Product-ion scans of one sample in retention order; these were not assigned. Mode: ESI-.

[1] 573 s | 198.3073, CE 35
strong (>30%): 160.8416 162.8386

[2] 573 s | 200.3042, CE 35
strong (>30%): 162.8386 164.8357
weak (<5%): 87.0448 113.0605 121.1019 155.1077 163.8395 165.8362

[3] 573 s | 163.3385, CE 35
strong (>30%): 119.0499 119.9070 120.0452 127.8697 136.0397
medium (5-30%): 143.9009

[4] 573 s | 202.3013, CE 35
strong (>30%): 164.8356 166.8326
medium (5-30%): 73.0115
weak (<5%): 123.0448

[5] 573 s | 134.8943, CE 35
strong (>30%): 134.8944
weak (<5%): 75.0086 99.9255

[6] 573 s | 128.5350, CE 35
strong (>30%): 85.0292
medium (5-30%): 84.0451 84.9385 101.0241

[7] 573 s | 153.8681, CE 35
strong (>30%): 153.8683
weak (<5%): 41.9985 54.0610 72.9489 98.1003 107.9361 109.0405

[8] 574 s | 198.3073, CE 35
strong (>30%): 160.8416 162.8386

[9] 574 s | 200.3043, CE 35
strong (>30%): 162.8386 164.8356
medium (5-30%): 87.0448
weak (<5%): 113.0603 139.1127 155.1071 158.1181 163.8391 165.8359

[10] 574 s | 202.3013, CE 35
strong (>30%): 164.8356 166.8327
medium (5-30%): 73.0115
weak (<5%): 59.0136 123.0447

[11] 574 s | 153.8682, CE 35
strong (>30%): 153.8682
weak (<5%): 41.9986 94.9247 109.0403 137.0351

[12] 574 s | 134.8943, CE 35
strong (>30%): 134.8944
weak (<5%): 75.0085 99.9256 117.0191

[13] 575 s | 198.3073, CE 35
strong (>30%): 160.8416 162.8386

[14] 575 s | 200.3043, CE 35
strong (>30%): 162.8386 164.8357
weak (<5%): 87.0448 113.0603 155.1071 158.1185

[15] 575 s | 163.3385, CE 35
strong (>30%): 119.0499 119.9067 120.0452 127.8697
medium (5-30%): 119.9019 136.0399 159.1397

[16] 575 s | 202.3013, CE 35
strong (>30%): 164.8357
medium (5-30%): 166.8327
weak (<5%): 73.0115 123.0449

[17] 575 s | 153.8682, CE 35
strong (>30%): 153.8682
weak (<5%): 41.9985 67.0300 82.0296 94.9246 109.0406 110.0244 124.0401 137.0354

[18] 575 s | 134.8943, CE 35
strong (>30%): 134.8944
weak (<5%): 75.0086 92.0251 99.9256

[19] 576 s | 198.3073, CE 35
strong (>30%): 160.8416 162.8386

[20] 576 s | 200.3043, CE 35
strong (>30%): 162.8386 164.8356
medium (5-30%): 87.0448
weak (<5%): 113.0606 139.1124

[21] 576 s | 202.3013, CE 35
strong (>30%): 164.8357
medium (5-30%): 73.0115 166.8327
weak (<5%): 59.0137 123.0449 165.8358

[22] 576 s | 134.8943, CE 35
strong (>30%): 134.8944
weak (<5%): 59.0137 75.0086 92.0251

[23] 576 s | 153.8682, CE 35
strong (>30%): 153.8683
weak (<5%): 67.0301 69.0247 94.9247 108.9346 109.0405 110.0326

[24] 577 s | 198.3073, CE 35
strong (>30%): 160.8416 162.8386
weak (<5%): 163.8391

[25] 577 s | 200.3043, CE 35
strong (>30%): 162.8386 164.8356
weak (<5%): 87.0448 113.0605 158.1183

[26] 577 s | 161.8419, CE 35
strong (>30%): 119.0499 119.9072 120.0451
medium (5-30%): 57.9089 92.0508 125.8728 134.8338 159.1049

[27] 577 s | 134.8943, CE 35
strong (>30%): 134.8944
weak (<5%): 75.0085 99.9256

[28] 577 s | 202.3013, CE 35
strong (>30%): 164.8357 166.8327
medium (5-30%): 73.0115
weak (<5%): 123.0450

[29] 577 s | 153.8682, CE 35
strong (>30%): 153.8682
weak (<5%): 41.9985 54.0762 70.9318 94.9248 109.0403

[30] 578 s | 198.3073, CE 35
strong (>30%): 160.8416 162.8386

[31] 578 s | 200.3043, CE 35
strong (>30%): 162.8386 164.8357
weak (<5%): 87.0448 113.0602 165.8365

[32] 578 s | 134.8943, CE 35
strong (>30%): 134.8944
weak (<5%): 75.0085 92.0251 99.9255

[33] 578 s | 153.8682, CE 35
strong (>30%): 153.8683
weak (<5%): 40.9949 60.9961 62.0022 72.1000 94.9249 108.1039 109.0403 113.0484 122.0244

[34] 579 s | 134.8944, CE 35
strong (>30%): 134.8944
weak (<5%): 75.0086 99.9254

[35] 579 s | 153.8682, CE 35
strong (>30%): 153.8682
weak (<5%): 41.9985 60.0216 94.9246 109.0405

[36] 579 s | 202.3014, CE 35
strong (>30%): 164.8356 166.8327
medium (5-30%): 73.0115
weak (<5%): 123.0448

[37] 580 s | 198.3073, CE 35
strong (>30%): 160.8416 162.8386

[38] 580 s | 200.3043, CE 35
strong (>30%): 162.8386 164.8356
weak (<5%): 57.0345 87.0448 113.0605 121.1021 139.1127 155.1071

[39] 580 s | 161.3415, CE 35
strong (>30%): 57.0345 59.0137 99.0449 101.0238 125.8728

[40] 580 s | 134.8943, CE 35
strong (>30%): 134.8944
weak (<5%): 59.0137 75.0086 99.9257

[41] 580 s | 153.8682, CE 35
strong (>30%): 153.8683
weak (<5%): 71.9038 94.9246 117.9288

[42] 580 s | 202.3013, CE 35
strong (>30%): 164.8357 166.8327
medium (5-30%): 73.0116
weak (<5%): 59.0137 123.0448 165.8362

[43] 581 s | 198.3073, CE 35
strong (>30%): 160.8416 162.8386
weak (<5%): 155.1073 163.8392

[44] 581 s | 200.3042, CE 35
strong (>30%): 162.8386 164.8356
weak (<5%): 87.0449 113.0604 163.8392

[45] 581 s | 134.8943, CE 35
strong (>30%): 134.8944
weak (<5%): 75.0086 99.9256

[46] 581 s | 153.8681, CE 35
strong (>30%): 153.8682
weak (<5%): 67.0300 94.9246 109.0403 141.8711

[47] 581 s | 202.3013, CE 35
strong (>30%): 164.8356 166.8327
medium (5-30%): 73.0115
weak (<5%): 123.0450 165.8362

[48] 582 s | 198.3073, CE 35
strong (>30%): 160.8416 162.8386
weak (<5%): 163.8390

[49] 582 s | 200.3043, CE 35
strong (>30%): 162.8387 164.8356
medium (5-30%): 87.0448
weak (<5%): 113.0605 158.1185 165.8361

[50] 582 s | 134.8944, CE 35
strong (>30%): 134.8944
weak (<5%): 75.0085 99.9254

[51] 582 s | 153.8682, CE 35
strong (>30%): 153.8682
weak (<5%): 94.9247 109.0403 114.0182 137.0354

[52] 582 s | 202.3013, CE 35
strong (>30%): 164.8356 166.8327
medium (5-30%): 73.0115
weak (<5%): 123.0449

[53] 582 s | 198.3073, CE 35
strong (>30%): 160.8416 162.8386

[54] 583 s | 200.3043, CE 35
strong (>30%): 162.8387 164.8356
weak (<5%): 57.0345 87.0449 113.0605 139.1127 163.8391

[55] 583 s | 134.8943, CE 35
strong (>30%): 134.8944
weak (<5%): 75.0086 99.9256

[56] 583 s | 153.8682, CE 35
strong (>30%): 153.8683
weak (<5%): 46.0095 94.9246 109.0405

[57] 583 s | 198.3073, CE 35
strong (>30%): 160.8417 162.8386

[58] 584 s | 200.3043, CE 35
strong (>30%): 162.8386 164.8356
weak (<5%): 87.0449 113.0607 163.8391 165.8361

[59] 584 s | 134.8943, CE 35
strong (>30%): 134.8944
weak (<5%): 75.0086 99.9256

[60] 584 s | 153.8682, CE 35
strong (>30%): 153.8683
weak (<5%): 94.9249 109.0405

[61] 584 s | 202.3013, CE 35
strong (>30%): 164.8357
medium (5-30%): 166.8327
weak (<5%): 73.0115 123.0447 127.8700

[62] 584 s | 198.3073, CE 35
strong (>30%): 160.8416 162.8386
weak (<5%): 163.8393

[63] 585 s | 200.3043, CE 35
strong (>30%): 162.8387 164.8357
weak (<5%): 87.0449 165.8362

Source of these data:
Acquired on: Thermo Orbitrap Exploris 480
Run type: pooled QC
Sample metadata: material: Urine; chromatography: Reversed phase; ACQUITY UPLC HSS C18 (100 x 2.1mm,1.8um)
Project: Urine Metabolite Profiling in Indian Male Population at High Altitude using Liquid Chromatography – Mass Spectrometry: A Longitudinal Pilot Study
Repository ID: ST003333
